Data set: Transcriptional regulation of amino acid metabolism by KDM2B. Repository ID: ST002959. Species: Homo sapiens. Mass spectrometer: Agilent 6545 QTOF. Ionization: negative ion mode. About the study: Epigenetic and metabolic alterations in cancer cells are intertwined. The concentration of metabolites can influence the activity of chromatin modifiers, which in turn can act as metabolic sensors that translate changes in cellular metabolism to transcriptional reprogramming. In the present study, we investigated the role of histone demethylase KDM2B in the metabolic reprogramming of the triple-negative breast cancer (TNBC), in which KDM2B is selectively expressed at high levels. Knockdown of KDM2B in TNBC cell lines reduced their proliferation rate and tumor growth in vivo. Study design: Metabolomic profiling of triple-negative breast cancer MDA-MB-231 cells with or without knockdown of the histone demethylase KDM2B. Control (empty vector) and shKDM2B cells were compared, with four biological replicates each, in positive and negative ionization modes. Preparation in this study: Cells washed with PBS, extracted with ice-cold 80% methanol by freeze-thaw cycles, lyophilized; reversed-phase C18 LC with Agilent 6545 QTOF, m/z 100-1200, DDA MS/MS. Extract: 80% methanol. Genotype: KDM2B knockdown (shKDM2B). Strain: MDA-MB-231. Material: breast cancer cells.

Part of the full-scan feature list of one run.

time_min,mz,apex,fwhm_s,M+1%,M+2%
2.01,218.0197,6.6e4,4,-,-
2.01,245.9489,5.5e4,8,-,-
2.01,294.1587,4.0e4,4,-,-
2.01,267.1463,3.6e4,3,-,-
2.02,94.9235,2.7e5,5,-,-
2.02,258.1822,2.3e5,4,12,-
2.02,295.0935,1.1e5,3,22,-
2.02,205.8389,4.1e4,5,-,-
2.02,368.1441,4.0e4,3,-,-
2.03,142.9950,1.8e5,47,-,-
2.03,378.0979,1.5e5,5,-,-
2.03,164.9560,1.2e5,7,-,-
2.03,253.0959,6.9e4,4,-,-
2.03,315.0960,4.2e4,4,-,-
2.04,231.9311,1.0e5,55,-,-
2.04,285.1066,9.3e4,4,-,-
2.04,148.0424,6.8e4,5,-,-
2.04,187.1080,4.6e4,4,-,-
2.04,281.1140,4.2e4,4,-,-
2.04,644.1190,3.9e4,5,61,-
2.05,346.0559,9.8e4,4,-,-
2.05,600.1718,7.4e4,6,34,-
2.05,569.5579,6.7e4,6,50,-
2.05,274.1769,3.7e4,5,-,-
2.06,917.2188,3.4e5,4,74,-
2.06,709.1210,3.1e5,5,26,10
2.06,585.0219,1.3e5,5,51,-
2.06,286.0334,1.1e5,6,-,-
2.06,665.0638,1.0e5,6,32,35
2.06,304.0610,8.5e4,6,-,-
2.06,637.5990,8.3e4,4,53,-
2.06,864.6430,7.5e4,4,74,-
2.06,272.0176,6.8e4,5,-,-
2.06,203.1027,5.9e4,4,-,-
2.06,789.0888,5.7e4,5,38,-
2.06,664.0555,5.6e4,5,-,-
2.06,966.2077,5.0e4,3,47,-
2.06,320.0920,4.7e4,3,-,-
2.06,628.1458,4.3e4,4,-,-
2.06,939.2050,4.3e4,4,129,-
